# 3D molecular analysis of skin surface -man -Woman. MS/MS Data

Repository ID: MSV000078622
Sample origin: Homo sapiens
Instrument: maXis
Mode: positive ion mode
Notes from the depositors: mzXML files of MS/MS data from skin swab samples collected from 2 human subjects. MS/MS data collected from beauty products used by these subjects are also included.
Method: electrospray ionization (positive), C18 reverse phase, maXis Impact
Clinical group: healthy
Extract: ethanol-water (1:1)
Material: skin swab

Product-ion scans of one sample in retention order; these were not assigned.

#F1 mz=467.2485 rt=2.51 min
110.946	17
155.034	10
163.077	12
189.077	9
199.166	11
227.125	10
263.145	9
281.090	9
283.069	11
288.153	8
299.893	13
317.064	12
321.855	10
381.227	9
406.124	11
434.754	9
450.129	10
467.247	100

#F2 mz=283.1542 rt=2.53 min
138.138	10
153.129	10
160.135	13
161.986	10
177.997	10
184.094	9
211.099	9
221.083	9
227.085	13
229.081	10
248.144	9
251.086	25
265.138	16
266.166	10
274.750	9
281.134	9
281.194	12
283.151	100

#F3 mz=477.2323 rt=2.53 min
122.944	11
174.070	13
183.077	11
228.955	11
234.158	11
283.179	11
299.063	11
305.164	15
311.166	13
314.048	13
323.131	10
329.671	10
384.019	11
391.854	12
417.273	17
475.264	12
475.720	11
477.229	100

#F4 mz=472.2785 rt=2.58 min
177.111	14
181.052	5
221.136	7
242.006	6
243.126	7
262.137	6
263.139	6
283.146	7
287.152	7
314.171	6
352.963	6
385.682	7
394.202	6
413.194	7
455.249	100
456.250	37
457.255	15
472.274	18

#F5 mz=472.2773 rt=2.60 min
133.094	9
199.095	8
239.145	7
243.141	8
261.134	14
279.757	11
292.096	7
305.160	14
349.212	8
377.077	7
413.257	14
415.296	7
455.249	100
456.248	33
457.249	13
468.253	9
469.229	12
472.272	26

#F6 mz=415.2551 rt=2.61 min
131.064	42
133.088	39
144.060	40
163.034	43
167.128	43
177.112	76
183.048	48
202.108	56
229.115	43
244.082	56
247.104	48
310.177	45
335.846	43
353.277	39
380.160	44
413.196	50
413.263	45
415.253	100

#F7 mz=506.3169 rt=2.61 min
145.053	21
165.102	20
177.124	23
209.034	19
229.072	22
235.151	23
249.107	20
265.037	20
267.001	19
285.108	18
300.034	27
315.114	24
359.118	20
467.259	22
476.723	18
489.290	100
503.856	30
504.258	20

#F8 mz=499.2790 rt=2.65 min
104.104	22
107.048	28
137.059	80
171.098	25
195.120	22
210.071	22
239.142	24
261.133	37
264.079	22
271.096	100
273.123	24
304.157	22
366.730	27
393.072	26
411.234	22
461.161	23
487.182	28
499.272	73

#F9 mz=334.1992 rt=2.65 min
95.048	42
114.909	44
118.086	41
120.081	51
137.057	41
147.077	43
155.112	45
160.133	100
167.069	35
175.066	45
243.044	39
246.932	41
254.088	50
273.067	40
299.111	49
314.242	44
316.168	41
319.204	35

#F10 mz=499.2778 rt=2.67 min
131.005	41
133.084	38
137.059	81
147.085	37
177.119	40
219.126	41
221.142	39
235.084	38
241.097	38
271.097	40
287.152	38
300.082	45
304.244	44
305.159	62
397.032	38
439.535	44
497.228	48
499.273	100

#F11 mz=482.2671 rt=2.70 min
123.044	28
137.063	72
151.080	28
160.987	30
167.069	28
194.081	38
205.068	26
217.177	38
226.007	28
251.124	28
271.104	28
286.107	27
298.079	27
315.127	57
409.992	30
416.160	27
447.195	27
482.265	100

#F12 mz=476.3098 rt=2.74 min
133.088	15
175.106	8
183.136	10
193.857	8
231.089	9
231.113	7
244.938	7
279.143	8
303.675	9
311.110	9
328.198	8
391.118	8
415.254	17
459.280	100
460.284	37
461.204	8
461.283	16
476.305	46

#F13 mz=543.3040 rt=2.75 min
125.061	29
133.084	28
143.051	17
185.089	17
223.109	17
243.122	21
313.100	20
341.140	18
480.491	47
480.982	23
493.006	21
493.249	18
497.222	26
498.999	24
509.999	18
519.009	19
539.866	22
543.304	100

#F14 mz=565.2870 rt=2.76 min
219.104	2
237.109	3
265.134	2
336.795	2
337.124	2
383.169	2
432.074	3
432.210	2
462.136	2
472.933	2
492.269	3
499.817	3
510.148	2
545.305	3
562.210	3
563.144	13
563.204	3
565.282	100

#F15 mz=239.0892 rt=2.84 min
103.058	17
111.078	19
113.876	18
120.084	100
121.080	26
129.063	18
130.077	26
166.121	16
170.973	22
177.010	20
181.074	21
192.102	55
193.107	22
200.998	24
211.857	20
219.099	39
237.118	21
239.088	52

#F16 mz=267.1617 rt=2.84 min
79.904	11
120.905	14
123.044	12
135.024	15
138.965	15
161.104	18
163.108	14
171.202	16
212.164	11
214.050	12
235.860	13
249.110	21
249.170	17
251.042	11
265.109	12
265.139	28
265.189	14
267.159	100

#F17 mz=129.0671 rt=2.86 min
115.948	34
127.043	25
129.067	100

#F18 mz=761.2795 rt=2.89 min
181.061	10
223.100	12
234.130	10
251.109	11
256.084	12
262.110	17
279.133	67
344.239	12
450.847	11
503.146	10
505.133	100
506.137	33
511.209	13
519.144	13
522.165	11
563.187	11
664.962	14
759.389	17

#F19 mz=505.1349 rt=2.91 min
120.955	5
137.055	6
153.052	4
159.092	4
163.077	6
209.154	9
218.016	5
265.134	6
273.028	5
279.140	5
279.165	4
283.139	5
323.127	5
334.163	5
432.107	5
502.129	6
503.204	5
505.130	100

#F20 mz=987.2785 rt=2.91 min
199.054	8
221.042	9
242.077	8
277.919	9
301.093	9
343.091	9
412.025	9
448.138	8
451.088	9
475.129	9
484.686	9
505.135	100
505.189	8
506.138	28
509.155	10
521.116	9
537.155	9
943.983	12

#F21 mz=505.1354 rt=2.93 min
133.108	13
137.008	11
137.100	12
177.171	13
192.152	11
213.179	12
219.063	11
221.118	12
293.138	12
295.090	14
362.936	12
391.098	14
391.208	12
396.227	12
417.074	12
431.019	15
503.244	12
505.129	100

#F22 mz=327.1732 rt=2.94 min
127.051	35
164.067	39
173.142	32
186.094	94
218.101	36
230.115	90
252.132	36
274.147	53
275.159	32
285.275	44
288.066	34
305.168	34
306.072	34
316.179	90
316.686	62
325.169	100
325.194	50
327.173	93

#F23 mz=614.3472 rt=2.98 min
181.044	10
228.085	9
267.165	11
311.682	10
341.269	10
357.223	11
369.265	10
402.211	12
435.171	12
445.064	11
461.674	11
472.145	13
493.236	9
575.757	10
585.155	16
610.874	10
611.398	11
614.342	100

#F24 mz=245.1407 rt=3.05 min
97.108	8
109.103	8
125.097	32
126.098	9
135.079	14
138.098	9
171.102	45
175.059	9
183.875	8
193.115	9
196.055	9
197.079	9
204.962	9
209.123	17
214.091	9
226.160	10
227.126	38
245.139	100

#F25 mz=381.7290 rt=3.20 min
112.906	19
166.095	24
179.074	19
188.102	21
218.107	22
254.755	22
265.098	25
266.136	19
276.152	21
351.202	23
362.222	29
362.725	18
371.232	20
373.212	100
373.719	38
379.171	32
379.213	26
379.710	18

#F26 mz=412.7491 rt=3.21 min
133.087	53
177.116	15
230.113	25
241.134	13
263.149	25
274.141	14
285.158	22
296.158	17
315.690	18
318.163	14
329.192	14
340.177	17
347.172	24
404.234	100
404.735	44
410.219	14
411.192	16
412.755	37

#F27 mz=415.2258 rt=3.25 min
140.070	41
167.077	38
186.095	37
232.094	40
243.156	43
287.172	44
300.165	37
340.182	46
365.173	44
382.094	40
384.764	40
404.230	100
404.739	60
405.247	39
412.741	39
413.227	46
413.243	37
413.259	51

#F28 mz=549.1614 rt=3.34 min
151.097	18
189.126	14
193.093	15
219.146	12
264.998	14
272.140	14
285.165	13
320.079	13
320.760	12
339.180	15
354.887	14
365.139	19
365.199	15
501.189	13
508.966	13
515.777	12
526.974	14
549.160	100

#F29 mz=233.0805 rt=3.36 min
144.041	14
164.981	9
174.996	7
175.998	7
183.013	10
184.061	4
188.019	9
193.926	2
202.124	9
203.123	13
212.928	6
217.106	8
218.157	7
224.091	8
231.106	11
233.077	100

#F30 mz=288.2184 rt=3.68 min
103.079	11
109.109	12
127.112	9
131.048	11
132.870	10
147.044	12
205.239	10
209.019	10
209.086	15
211.134	10
223.055	10
229.145	18
230.158	11
235.112	12
237.069	10
273.216	16
286.174	10
288.217	100

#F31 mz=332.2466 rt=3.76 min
123.085	76
137.064	80
143.072	89
145.055	91
146.976	75
171.157	71
185.064	84
208.137	84
219.072	100
222.155	78
228.973	96
237.096	85
255.155	82
265.244	100
273.132	75
273.166	76
274.183	80
307.058	84

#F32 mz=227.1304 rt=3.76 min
98.877	47
105.072	54
110.111	62
135.017	47
135.123	38
140.988	43
141.089	37
151.040	44
170.076	63
172.990	60
181.819	39
191.115	57
204.134	40
209.093	87
209.112	43
209.163	49
218.110	55
225.110	100

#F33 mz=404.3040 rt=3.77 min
129.078	11
153.109	13
160.861	11
177.111	10
191.060	10
219.060	11
227.202	11
270.243	9
289.172	13
303.990	12
312.114	9
327.203	9
343.061	11
345.170	11
349.194	12
363.255	10
402.287	14
404.302	100

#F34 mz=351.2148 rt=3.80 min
123.039	5
131.083	6
135.008	7
151.033	5
183.088	5
199.084	6
247.132	6
249.072	6
250.078	5
297.155	6
305.307	7
307.358	7
321.280	6
326.747	7
332.216	6
333.101	8
349.198	18
351.213	100

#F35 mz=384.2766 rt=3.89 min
148.910	10
154.081	10
183.090	11
186.910	13
193.013	11
196.080	11
234.075	10
252.078	20
259.083	12
263.100	11
281.080	18
290.106	10
291.185	10
295.189	11
333.817	11
337.107	10
378.229	10
384.276	100

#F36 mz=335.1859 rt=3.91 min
121.124	8
125.076	7
125.101	7
131.078	7
133.093	7
143.072	7
153.095	7
168.073	7
178.103	7
201.083	9
262.193	9
303.096	7
308.060	9
309.326	15
313.036	9
317.166	7
333.205	13
335.185	100

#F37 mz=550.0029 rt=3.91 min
133.089	46
155.099	51
199.122	51
209.137	47
221.138	100
231.128	48
243.149	84
265.137	50
309.182	50
315.110	49
317.708	49
340.207	52
506.916	54
526.973	50
538.988	52
547.316	83
548.156	48
550.000	97

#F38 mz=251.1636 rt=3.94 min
95.058	26
133.063	24
145.009	28
154.106	26
156.099	35
177.148	28
205.022	24
205.119	23
206.098	26
208.180	39
211.993	29
232.076	28
233.075	19
233.150	21
249.100	28
251.164	100

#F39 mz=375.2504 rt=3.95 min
133.086	48
168.078	34
191.883	40
198.186	100
199.185	36
221.089	40
242.204	39
243.131	40
243.209	63
245.133	35
246.104	38
311.131	35
314.164	41
321.166	34
321.216	38
357.133	34
373.180	50
373.288	35

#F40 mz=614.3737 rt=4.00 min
102.073	44
162.022	54
232.124	54
265.163	46
276.157	51
285.855	44
353.142	47
387.155	100
401.138	50
419.923	56
506.835	53
555.261	46
585.020	53
587.362	46
601.837	51
608.707	48
610.303	45
614.366	86

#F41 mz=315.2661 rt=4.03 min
95.087	8
108.047	7
147.822	9
198.187	15
200.139	7
201.156	7
202.964	7
212.144	9
212.201	100
213.206	23
214.204	7
255.136	7
255.158	10
256.039	8
272.745	8
278.155	7
313.220	7
315.262	8

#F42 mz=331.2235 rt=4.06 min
91.055	59
125.132	51
130.051	100
137.057	76
145.062	54
167.105	67
168.148	46
181.125	49
182.077	49
187.038	50
202.174	45
219.175	50
241.090	47
255.066	50
295.203	56
296.188	49
313.211	46
329.153	56

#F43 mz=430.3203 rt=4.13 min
168.024	6
169.124	6
177.066	5
227.125	13
227.854	5
239.126	6
254.101	6
257.149	6
286.925	6
293.194	5
334.672	6
369.078	6
374.411	7
377.270	5
413.204	8
414.247	7
428.272	7
430.316	100

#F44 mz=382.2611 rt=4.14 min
123.046	12
177.090	17
179.137	12
207.110	17
211.081	17
245.074	19
277.031	14
289.185	12
306.062	13
312.157	16
312.878	11
323.109	13
323.184	18
327.157	14
351.166	12
367.279	22
380.210	15
382.258	100

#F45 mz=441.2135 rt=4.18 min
179.100	10
191.038	11
193.084	11
239.117	16
302.116	11
311.155	11
345.180	9
350.130	9
357.204	13
360.200	9
379.220	10
387.211	12
403.213	10
409.266	11
418.131	10
423.266	9
425.303	9
441.209	100

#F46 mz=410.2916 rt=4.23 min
97.102	25
121.100	28
151.959	23
181.055	31
187.163	28
199.065	27
249.188	27
253.153	26
255.209	39
289.077	27
302.351	23
333.232	23
344.696	23
349.200	44
353.179	53
354.181	26
359.955	37
410.292	100

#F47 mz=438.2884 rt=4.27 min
125.001	19
130.075	19
145.110	17
167.118	25
191.106	19
269.912	20
337.204	19
345.181	21
374.246	18
383.204	25
401.115	20
402.243	17
419.235	26
420.128	22
435.280	64
436.232	21
436.275	22
438.284	100

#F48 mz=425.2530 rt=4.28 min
99.049	53
121.063	53
163.105	46
211.110	49
215.038	94
243.029	67
245.127	59
287.067	62
323.997	46
365.150	59
365.185	54
366.159	53
381.161	51
382.098	47
395.233	46
411.181	49
414.935	55
423.236	100

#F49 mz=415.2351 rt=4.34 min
96.087	20
108.088	23
192.071	19
228.127	22
256.221	51
274.232	22
279.035	23
299.197	23
301.134	19
304.309	19
322.076	24
330.936	23
339.019	19
358.134	23
365.241	19
397.215	32
413.252	38
415.231	100

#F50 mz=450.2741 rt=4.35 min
89.061	43
143.053	36
147.112	33
149.025	43
159.114	55
227.125	76
245.140	100
247.135	35
254.142	35
397.214	33
414.295	52
415.235	57
416.238	77
416.298	37
416.728	33
433.261	34
447.195	41
450.278	44

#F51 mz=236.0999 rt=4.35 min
98.978	61
99.988	62
107.081	62
124.057	72
142.077	54
143.013	54
169.078	51
171.103	62
175.106	54
176.074	100
183.047	67
187.021	62
192.143	60
196.981	61
197.051	75
217.109	67
217.144	72
234.138	82

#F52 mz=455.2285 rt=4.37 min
123.006	30
146.095	36
161.068	33
220.093	35
237.115	40
239.130	62
251.127	30
261.099	30
392.212	33
402.115	43
406.100	37
413.270	35
415.137	31
416.237	35
452.249	38
453.210	30
453.245	50
455.224	100

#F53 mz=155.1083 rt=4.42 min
94.042	25
109.071	43
109.101	100
110.071	31
138.981	25
139.071	36
155.106	34

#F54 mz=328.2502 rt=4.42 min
105.072	25
121.069	38
149.110	24
165.060	30
167.135	25
177.029	24
208.246	31
216.037	24
245.102	27
267.270	25
269.172	26
285.278	52
309.203	32
312.216	26
326.006	29
326.168	24
326.311	32
328.248	100

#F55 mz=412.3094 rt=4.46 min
92.953	5
107.089	5
109.102	5
169.081	5
198.876	5
203.111	6
273.073	5
293.213	5
307.920	5
316.875	7
319.129	6
350.279	7
361.243	5
362.409	6
375.259	6
394.296	6
410.288	23
412.305	100

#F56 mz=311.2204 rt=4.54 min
99.859	41
117.071	25
125.096	32
138.098	31
142.896	41
151.107	25
189.126	26
229.045	28
248.231	30
252.131	37
275.198	36
277.104	30
278.261	31
293.213	100
296.261	33
309.134	33
309.202	53
309.249	29

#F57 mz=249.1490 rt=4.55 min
95.097	31
95.110	10
105.068	21
128.866	15
142.991	14
187.148	36
188.155	27
189.041	23
189.161	20
203.134	25
220.941	20
223.049	19
229.121	18
232.073	31
239.890	15
247.132	48
247.188	17
249.145	100

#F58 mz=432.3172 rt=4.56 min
111.074	35
145.105	35
199.062	35
223.150	34
231.125	35
239.169	32
254.243	37
287.145	42
299.159	34
361.134	46
371.088	36
373.084	41
375.159	41
411.255	41
414.303	100
414.850	41
415.299	36
430.258	33

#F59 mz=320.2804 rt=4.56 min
125.092	33
127.011	30
137.004	35
160.137	34
171.191	36
188.131	33
209.100	33
222.835	22
227.047	24
261.118	30
266.250	44
302.266	94
302.292	39
303.268	31
305.168	27
312.192	44
318.163	32
320.278	100

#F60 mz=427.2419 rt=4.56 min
150.139	52
161.058	52
192.021	53
211.102	67
225.992	59
229.127	71
275.127	84
276.131	70
277.183	49
279.278	61
317.124	79
332.103	52
367.259	54
369.208	54
381.923	60
411.274	100
423.827	53
425.255	94
